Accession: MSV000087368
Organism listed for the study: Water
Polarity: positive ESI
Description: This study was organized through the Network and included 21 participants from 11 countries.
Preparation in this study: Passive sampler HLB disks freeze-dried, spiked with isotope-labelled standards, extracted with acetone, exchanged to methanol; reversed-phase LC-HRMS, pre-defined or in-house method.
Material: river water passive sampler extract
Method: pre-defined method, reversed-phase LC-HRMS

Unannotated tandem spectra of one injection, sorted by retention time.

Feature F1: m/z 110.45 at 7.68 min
50.0145 <0.09>; 51.0222 <0.29>; 53.0372 <0.11>; 55.0172 <0.05>; 55.0516 <0.17>; 55.0537 <0.16>; 57.0325 <0.07>; 58.0644 <1.00>; 59.0721 <0.29>; 62.9288 <0.34>; 64.9244 <0.08>; 64.9266 <0.08>; 65.0387 <0.28>; 67.0534 <0.20>; 67.0557 <0.11>; 70.0625 <0.05>; 77.0373 <0.63>; 78.0398 <0.05>; 78.0423 <0.06>; 79.0538 <0.28>; 81.0673 <0.08>; 91.0530 <0.70>; 103.0528 <0.12>; 103.0556 <0.07>; 103.9554 <0.06>; 105.0648 <0.10>; 105.0676 <0.13>; 105.0705 <0.10>

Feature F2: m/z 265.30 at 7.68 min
93.0679 <0.44>; 95.0844 <0.44>; 105.0676 <0.94>; 107.0831 <0.47>; 119.0811 <0.62>; 128.0603 <0.58>; 129.0679 <0.47>; 131.0820 <0.63>; 131.0852 <0.50>; 133.0988 <0.46>; 135.0787 <0.47>; 143.0824 <0.84>; 145.0978 <0.65>; 145.1029 <0.44>; 155.0835 <0.50>; 157.0951 <0.54>; 157.0986 <0.71>; 159.1145 <0.52>; 169.0977 <0.55>; 169.1013 <0.45>; 171.1098 <0.44>; 171.1153 <0.53>; 173.0932 <0.48>; 180.0791 <0.77>; 183.1153 <0.53>; 185.0943 <0.45>; 194.0955 <1.00>; 199.1088 <0.44>

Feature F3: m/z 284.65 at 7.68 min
105.0691 <1.00>; 107.0831 <0.85>; 107.0860 <0.54>; 109.0620 <0.51>; 119.0826 <0.59>; 119.0872 <0.52>; 121.0639 <0.52>; 131.0836 <0.65>; 133.0988 <0.54>; 135.0787 <0.56>; 143.0791 <0.55>; 143.0824 <0.88>; 145.0961 <0.65>; 145.0995 <0.70>; 155.0835 <0.53>; 157.0986 <0.85>; 159.1145 <0.63>; 161.0914 <0.60>; 161.0950 <0.62>; 169.0995 <0.56>; 171.1153 <0.60>; 173.0932 <0.75>; 173.0988 <0.54>; 183.1153 <0.56>; 185.0924 <0.55>; 185.0982 <0.62>; 187.1109 <0.53>; 199.1127 <0.55>

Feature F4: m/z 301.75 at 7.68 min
95.0831 <0.64>; 105.0691 <1.00>; 107.0845 <0.76>; 109.0620 <0.61>; 119.0811 <0.80>; 119.0857 <0.66>; 121.0608 <0.62>; 131.0836 <0.83>; 133.0988 <0.72>; 135.0787 <0.75>; 143.0807 <0.65>; 143.0858 <0.65>; 145.0978 <0.68>; 145.1029 <0.62>; 157.0986 <0.82>; 159.0773 <0.60>; 159.1127 <0.74>; 159.1162 <0.63>; 171.1135 <0.67>; 171.1172 <0.60>; 173.0932 <0.69>; 183.1134 <0.64>; 185.0963 <0.69>; 187.1147 <0.68>; 211.1101 <0.63>; 213.1219 <0.61>; 297.1463 <0.60>; 299.1679 <0.78>

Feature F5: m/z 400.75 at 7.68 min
164.1400 <0.37>; 182.1516 <0.26>; 373.1591 <0.20>; 375.1685 <0.21>; 377.1916 <0.16>; 379.1927 <0.19>; 383.1503 <0.16>; 385.1616 <0.22>; 387.1699 <0.21>; 389.1723 <0.20>; 389.1917 <0.26>; 389.2083 <0.23>; 391.1938 <0.22>; 391.2077 <0.23>; 392.2218 <1.00>; 393.2205 <0.26>; 399.1778 <0.18>

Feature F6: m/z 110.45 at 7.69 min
50.0145 <0.07>; 51.0222 <0.25>; 53.0372 <0.07>; 55.0162 <0.05>; 55.0526 <0.22>; 57.0314 <0.06>; 58.0633 <1.00>; 59.0689 <0.18>; 59.0721 <0.28>; 62.9277 <0.32>; 64.9255 <0.08>; 65.0364 <0.21>; 67.0522 <0.18>; 77.0373 <0.63>; 78.0411 <0.05>; 78.0435 <0.05>; 79.0526 <0.24>; 81.0685 <0.08>; 86.0964 <0.05>; 89.0375 <0.04>; 91.0516 <0.42>; 93.0679 <0.06>; 103.0514 <0.07>; 103.0542 <0.06>; 103.9511 <0.05>; 105.0676 <0.15>; 107.0439 <0.06>; 107.0468 <0.05>

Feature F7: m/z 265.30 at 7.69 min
105.0691 <0.80>; 107.0831 <0.51>; 117.0660 <0.50>; 119.0826 <0.75>; 119.0857 <0.73>; 129.0695 <0.60>; 131.0852 <0.68>; 133.0971 <0.54>; 142.0750 <0.53>; 143.0841 <0.83>; 145.0961 <0.54>; 145.0995 <0.83>; 147.0779 <0.54>; 155.0835 <0.63>; 157.0986 <1.00>; 159.1145 <0.56>; 161.0950 <0.55>; 169.0958 <0.65>; 169.0995 <0.60>; 171.1117 <0.49>; 173.0932 <0.61>; 180.0791 <0.70>; 180.0828 <0.48>; 183.1115 <0.51>; 183.1153 <0.53>; 185.0943 <0.51>; 187.1090 <0.54>; 194.0935 <0.82>

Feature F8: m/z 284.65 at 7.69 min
105.0676 <0.96>; 107.0802 <0.50>; 107.0845 <0.47>; 119.0826 <0.90>; 131.0804 <0.51>; 131.0836 <0.55>; 133.0988 <0.46>; 135.0787 <0.57>; 143.0841 <0.73>; 145.0978 <0.56>; 145.1012 <0.79>; 147.0779 <0.49>; 155.0835 <0.62>; 157.0986 <1.00>; 159.0790 <0.46>; 159.1145 <0.47>; 161.0968 <0.62>; 169.0977 <0.53>; 169.1013 <0.62>; 171.1117 <0.47>; 171.1153 <0.47>; 173.0914 <0.80>; 173.0951 <0.90>; 175.1085 <0.46>; 181.0978 <0.52>; 185.0963 <0.45>; 199.1127 <0.50>; 211.1101 <0.47>

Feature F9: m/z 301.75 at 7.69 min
105.0676 <1.00>; 107.0816 <0.60>; 119.0841 <0.80>; 121.0639 <0.63>; 123.0771 <0.59>; 131.0820 <0.70>; 133.1004 <0.62>; 135.0770 <0.56>; 135.0803 <0.56>; 143.0841 <0.67>; 145.0978 <0.60>; 145.1012 <0.63>; 147.0779 <0.69>; 149.0954 <0.57>; 155.0817 <0.72>; 155.0852 <0.66>; 157.0951 <0.65>; 157.1004 <0.74>; 169.0995 <0.66>; 173.0951 <0.72>; 175.1104 <0.59>; 183.1153 <0.54>; 185.0963 <0.57>; 187.1071 <0.70>; 195.1099 <0.54>; 195.1158 <0.54>; 297.1511 <0.61>; 299.1655 <0.66>

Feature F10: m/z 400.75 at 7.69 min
164.1418 <0.29>; 182.1534 <0.25>; 373.1618 <0.21>; 377.1997 <0.16>; 385.1616 <0.17>; 385.1809 <0.19>; 387.1616 <0.21>; 387.1865 <0.17>; 389.1585 <0.20>; 389.1917 <0.28>; 391.1827 <0.20>; 392.2218 <1.00>; 393.1899 <0.18>; 393.2177 <0.36>

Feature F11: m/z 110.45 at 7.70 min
50.0135 <0.07>; 51.0222 <0.27>; 53.0372 <0.11>; 55.0526 <0.25>; 58.0633 <1.00>; 59.0699 <0.24>; 59.0721 <0.28>; 62.9266 <0.33>; 62.9288 <0.36>; 64.9255 <0.10>; 65.0375 <0.31>; 67.0534 <0.20>; 67.0568 <0.07>; 77.0373 <0.64>; 77.0398 <0.37>; 78.0410 <0.08>; 78.0435 <0.08>; 79.0525 <0.29>; 79.0550 <0.16>; 80.0479 <0.07>; 81.0672 <0.10>; 91.0529 <0.51>; 93.0679 <0.07>; 102.0463 <0.06>; 103.0513 <0.08>; 103.0542 <0.06>; 103.9525 <0.07>; 105.0676 <0.18>

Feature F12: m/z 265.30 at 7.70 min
105.0690 <0.95>; 107.0845 <0.52>; 117.0675 <0.47>; 119.0841 <0.75>; 123.0802 <0.48>; 128.0603 <0.65>; 129.0679 <0.69>; 131.0820 <0.71>; 131.0852 <0.63>; 135.0787 <0.51>; 143.0841 <0.89>; 145.0995 <0.71>; 155.0799 <0.52>; 155.0834 <0.60>; 157.0969 <1.00>; 157.1004 <0.85>; 159.0790 <0.52>; 159.1127 <0.51>; 161.0932 <0.56>; 169.0976 <0.62>; 171.1153 <0.62>; 173.0932 <0.63>; 183.1134 <0.51>; 194.0935 <0.70>; 194.0974 <0.49>; 197.0954 <0.51>; 199.1087 <0.55>; 213.1280 <0.49>
